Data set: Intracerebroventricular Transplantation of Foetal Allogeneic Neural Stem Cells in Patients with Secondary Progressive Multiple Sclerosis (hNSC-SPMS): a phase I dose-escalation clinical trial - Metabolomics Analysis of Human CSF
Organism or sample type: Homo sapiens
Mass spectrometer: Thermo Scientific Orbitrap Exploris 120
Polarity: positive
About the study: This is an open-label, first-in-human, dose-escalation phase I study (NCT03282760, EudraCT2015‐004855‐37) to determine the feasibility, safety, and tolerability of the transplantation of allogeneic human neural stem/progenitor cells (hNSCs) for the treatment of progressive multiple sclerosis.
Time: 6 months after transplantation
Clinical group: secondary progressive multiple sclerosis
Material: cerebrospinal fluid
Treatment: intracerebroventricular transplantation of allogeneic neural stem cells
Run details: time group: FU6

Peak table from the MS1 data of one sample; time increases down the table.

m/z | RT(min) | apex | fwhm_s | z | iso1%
411.0938 | 0.65 | 4.0e5 | 4 | - | -
106.9507 | 0.65 | 3.7e5 | 2 | - | -
188.2121 | 0.65 | 3.0e5 | 3 | - | -
178.0587 | 0.65 | 2.4e5 | 3 | - | -
203.0810 | 0.65 | 2.2e5 | 9 | - | -
106.0265 | 0.65 | 1.2e5 | 3 | - | -
205.1547 | 0.66 | 4.5e5 | 2 | - | -
146.1652 | 0.66 | 3.2e5 | 3 | - | -
321.2400 | 0.66 | 2.4e5 | 4 | - | -
291.1930 | 0.66 | 2.0e5 | 4 | - | -
166.0475 | 0.66 | 1.4e5 | 4 | - | -
200.0406 | 0.66 | 3.2e5 | 2 | - | -
287.0703 | 0.66 | 2.5e5 | 1 | - | -
183.1104 | 0.66 | 2.0e5 | 2 | - | -
234.8938 | 0.66 | 7.2e5 | 1 | - | -
714.6720 | 0.66 | 6.6e5 | 1 | - | -
772.6303 | 0.66 | 6.0e5 | 1 | - | -
150.9323 | 0.66 | 5.3e5 | 1 | - | -
441.1886 | 0.66 | 4.1e5 | 3 | - | -
575.1057 | 0.66 | 1.4e5 | 3 | - | -
636.1488 | 0.66 | 1.2e5 | 3 | - | -
224.8648 | 0.67 | 6.6e5 | 1 | - | -
408.7698 | 0.67 | 6.0e5 | 1 | - | -
282.8235 | 0.67 | 4.9e5 | 1 | - | -
707.1693 | 0.67 | 2.7e5 | 3 | - | -
259.0277 | 0.67 | 2.1e5 | 2 | - | -
98.9190 | 0.67 | 7.4e5 | 1 | - | -
340.7822 | 0.67 | 6.1e5 | 1 | - | -
396.7437 | 0.67 | 5.7e5 | 1 | - | -
274.7919 | 0.67 | 4.7e5 | 1 | - | -
328.7563 | 0.67 | 4.5e5 | 1 | - | -
212.8390 | 0.67 | 4.0e5 | 1 | - | -
142.9006 | 0.67 | 3.7e5 | 1 | - | -
374.9450 | 0.67 | 2.0e5 | 2 | - | -
432.9035 | 0.67 | 1.7e5 | 1 | - | -
319.2244 | 0.67 | 1.6e5 | 3 | - | -
98.9201 | 0.67 | 1.3e5 | 1 | - | -
778.4489 | 0.68 | 7.8e5 | 1 | - | -
504.6294 | 0.68 | 7.7e5 | 1 | - | -
544.6170 | 0.68 | 7.7e5 | 1 | - | -
422.8749 | 0.68 | 7.5e5 | 1 | - | -
540.7893 | 0.68 | 7.1e5 | 1 | - | -
450.6649 | 0.68 | 6.7e5 | 1 | - | -
724.4844 | 0.68 | 6.5e5 | 1 | - | -
386.7149 | 0.68 | 5.7e5 | 1 | - | -
508.6235 | 0.68 | 5.7e5 | 1 | - | -
480.8335 | 0.68 | 5.7e5 | 1 | - | -
378.7291 | 0.68 | 5.5e5 | 1 | - | -
668.5227 | 0.68 | 5.5e5 | 1 | - | -
564.5852 | 0.68 | 5.4e5 | 1 | - | -
484.8277 | 0.68 | 5.4e5 | 1 | - | -
542.7863 | 0.68 | 5.4e5 | 1 | - | -
332.7505 | 0.68 | 5.3e5 | 1 | - | -
316.9863 | 0.68 | 5.0e5 | 1 | - | -
622.5436 | 0.68 | 4.6e5 | 1 | - | -
504.8717 | 0.68 | 4.5e5 | 1 | - | -
216.2070 | 0.68 | 4.5e5 | 1 | - | -
562.5880 | 0.68 | 4.4e5 | 1 | - | -
444.6736 | 0.68 | 4.3e5 | 1 | - | -
600.7452 | 0.68 | 4.3e5 | 2 | - | -
538.7923 | 0.68 | 4.1e5 | 1 | - | -
368.9102 | 0.68 | 3.9e5 | 1 | - | -
214.8360 | 0.68 | 3.8e5 | 1 | - | -
658.7038 | 0.68 | 3.7e5 | 1 | - | -
502.8749 | 0.68 | 3.6e5 | 1 | - | -
624.5411 | 0.68 | 3.4e5 | 1 | - | -
502.6325 | 0.68 | 3.3e5 | 1 | - | -
426.8688 | 0.68 | 3.1e5 | 1 | - | -
602.7427 | 0.68 | 2.7e5 | 1 | - | -
716.6649 | 0.68 | 2.6e5 | 2 | - | -
596.7505 | 0.68 | 2.5e5 | 1 | - | -
718.6597 | 0.68 | 2.4e5 | 1 | - | -
544.7834 | 0.68 | 2.3e5 | 1 | - | -
170.9698 | 0.68 | 2.2e5 | 1 | - | -
150.0138 | 0.68 | 1.3e5 | 1 | - | -
330.9957 | 0.68 | 1.2e5 | 1 | - | -
554.7986 | 0.68 | 8.2e5 | 1 | - | -
90.0551 | 0.68 | 7.6e5 | 1 | - | -
164.0294 | 0.68 | 6.9e5 | 1 | - | -
844.5915 | 0.68 | 6.7e5 | 1 | - | -
846.5891 | 0.68 | 5.4e5 | 1 | - | -
250.9959 | 0.68 | 5.3e5 | 1 | - | -
614.7545 | 0.68 | 4.7e5 | 1 | - | -
550.8046 | 0.68 | 4.7e5 | 1 | - | -
730.6720 | 0.68 | 4.5e5 | 1 | - | -
786.6330 | 0.68 | 4.4e5 | 1 | - | -
726.6775 | 0.68 | 4.4e5 | 1 | - | -
176.1029 | 0.68 | 4.0e5 | 1 | - | -
608.7634 | 0.68 | 4.0e5 | 1 | - | -
189.1346 | 0.68 | 3.5e5 | 1 | - | -
436.8841 | 0.68 | 3.2e5 | 1 | - | -
328.9987 | 0.68 | 2.9e5 | 1 | - | -
556.7955 | 0.68 | 2.9e5 | 1 | - | -
510.8171 | 0.68 | 2.3e5 | 1 | - | -
310.9517 | 0.68 | 1.1e5 | 1 | - | -
261.0112 | 0.69 | 7.2e5 | 1 | - | -
211.0188 | 0.69 | 5.3e5 | 1 | - | -
115.0634 | 0.69 | 4.5e5 | 1 | - | -
499.0336 | 0.69 | 4.1e5 | 1 | - | -
616.9478 | 0.69 | 3.5e5 | 1 | - | -
501.0303 | 0.69 | 3.3e5 | 1 | - | -
263.0082 | 0.69 | 2.5e5 | 1 | - | -
103.0392 | 0.69 | 2.1e5 | 1 | - | -
117.0548 | 0.69 | 1.9e5 | 1 | - | -
231.1451 | 0.69 | 6.7e5 | 1 | - | -
332.0952 | 0.69 | 6.5e5 | 1 | - | -
249.1557 | 0.69 | 5.8e5 | 1 | - | -
354.0771 | 0.69 | 3.4e5 | 1 | - | -
276.1190 | 0.69 | 3.3e5 | 1 | - | -
129.0659 | 0.69 | 3.2e5 | 1 | - | -
233.0631 | 0.69 | 3.1e5 | 2 | - | -
412.0358 | 0.69 | 1.7e5 | 2 | - | -
87.0442 | 0.69 | 1.6e5 | 2 | - | -
146.1175 | 0.70 | 4.6e5 | 1 | - | -
310.1132 | 0.70 | 4.4e5 | 2 | - | -
365.1054 | 0.70 | 3.3e5 | 2 | - | -
133.0739 | 0.70 | 2.3e5 | 1 | - | -
170.0326 | 0.70 | 2.0e5 | 2 | - | -
335.0949 | 0.70 | 1.9e5 | 1 | - | -
579.1713 | 0.70 | 1.9e5 | 2 | - | -
187.0576 | 0.70 | 5.3e5 | 1 | - | -
131.1179 | 0.70 | 2.5e5 | 1 | - | -
269.0742 | 0.70 | 2.2e5 | 1 | - | -
129.0547 | 0.70 | 1.3e5 | 2 | - | -
505.1526 | 0.70 | 1.1e5 | 2 | - | -
171.0763 | 0.70 | 1.1e5 | 2 | - | -
235.0788 | 0.70 | 7.3e4 | 2 | - | -
102.0915 | 0.70 | 5.8e4 | 2 | - | -
198.0873 | 0.71 | 7.9e5 | 1 | - | -
435.0121 | 0.71 | 7.4e5 | 1 | - | -
293.2433 | 0.71 | 6.3e5 | 1 | - | -
157.0971 | 0.71 | 5.8e5 | 1 | - | -
349.0616 | 0.71 | 5.7e5 | 1 | - | -
244.0790 | 0.71 | 5.6e5 | 2 | - | -
314.0846 | 0.71 | 5.5e5 | 1 | - | -
186.1124 | 0.71 | 5.0e5 | 1 | - | -
427.0084 | 0.71 | 4.8e5 | 1 | - | -
274.0920 | 0.71 | 4.6e5 | 1 | - | -
256.0927 | 0.71 | 4.6e5 | 1 | - | -
230.9901 | 0.71 | 4.1e5 | 1 | - | -
246.1084 | 0.71 | 3.9e5 | 1 | - | -
257.0742 | 0.71 | 3.7e5 | 1 | - | -
262.1648 | 0.71 | 2.5e5 | 1 | - | -
176.1280 | 0.71 | 2.4e5 | 2 | - | -
188.1280 | 0.71 | 2.3e5 | 1 | - | -
194.1174 | 0.71 | 1.9e5 | 2 | - | -
173.0420 | 0.71 | 1.9e5 | 1 | - | -
372.0664 | 0.71 | 1.8e5 | 1 | - | -
292.1027 | 0.71 | 1.8e5 | 2 | - | -
189.1233 | 0.71 | 1.7e5 | 1 | - | -
174.1124 | 0.71 | 1.5e5 | 1 | - | -
157.0131 | 0.71 | 1.0e5 | 2 | - | -
186.0761 | 0.71 | 1.0e5 | 2 | - | -
143.1179 | 0.71 | 9.2e4 | 1 | - | -
190.0709 | 0.71 | 8.8e4 | 1 | - | -
406.1319 | 0.71 | 8.4e4 | 1 | - | -
245.0767 | 0.71 | 7.7e5 | 1 | - | -
384.1148 | 0.71 | 6.7e5 | 1 | - | -
153.0658 | 0.71 | 6.6e5 | 1 | - | -
153.0407 | 0.71 | 6.3e5 | 1 | - | -
211.0689 | 0.71 | 6.0e5 | 1 | - | -
276.1441 | 0.71 | 6.0e5 | 1 | - | -
171.1127 | 0.71 | 5.4e5 | 1 | - | -
247.1287 | 0.71 | 5.3e5 | 1 | - | -
144.9822 | 0.71 | 4.4e5 | 1 | - | -
212.9994 | 0.71 | 3.9e5 | 1 | - | -
367.1498 | 0.71 | 3.5e5 | 1 | - | -
148.0426 | 0.71 | 3.2e5 | 1 | - | -
291.0698 | 0.71 | 3.2e5 | 1 | - | -
133.0318 | 0.71 | 2.9e5 | 1 | - | -
148.0968 | 0.71 | 2.8e5 | 1 | - | -
217.1294 | 0.71 | 2.8e5 | 1 | - | -
248.1492 | 0.71 | 2.3e5 | 1 | - | -
224.1281 | 0.71 | 2.3e5 | 1 | - | -
189.0734 | 0.71 | 2.2e5 | 1 | - | -
228.0867 | 0.71 | 2.1e5 | 1 | - | -
178.0862 | 0.71 | 1.9e5 | 1 | - | -
102.1279 | 0.71 | 1.8e5 | 2 | - | -
152.0472 | 0.71 | 1.6e5 | 1 | - | -
217.1545 | 0.71 | 1.6e5 | 1 | - | -
115.0503 | 0.71 | 1.6e5 | 1 | - | -
170.0924 | 0.71 | 1.5e5 | 1 | - | -
146.0923 | 0.71 | 1.5e5 | 1 | - | -
113.0347 | 0.71 | 1.4e5 | 1 | - | -
159.1128 | 0.71 | 1.4e5 | 1 | - | -
106.0500 | 0.71 | 1.4e5 | 2 | - | -
172.0967 | 0.71 | 1.4e5 | 1 | - | -
173.1284 | 0.71 | 1.2e5 | 1 | - | -
259.9834 | 0.71 | 1.1e5 | 1 | - | -
108.0810 | 0.71 | 9.7e4 | 1 | - | -
218.9876 | 0.71 | 9.4e4 | 1 | - | -
176.0659 | 0.71 | 8.7e4 | 2 | - | -
170.1174 | 0.71 | 8.3e4 | 1 | - | -
143.0815 | 0.71 | 7.8e4 | 2 | - | -
213.0758 | 0.71 | 6.9e4 | 7 | - | -
110.0602 | 0.71 | 6.4e4 | 2 | - | -
250.0379 | 0.71 | 5.9e5 | 1 | - | -
271.2268 | 0.71 | 5.3e5 | 82 | - | -
96.0445 | 0.71 | 3.8e5 | 1 | - | -
217.1045 | 0.71 | 3.6e5 | 1 | - | -
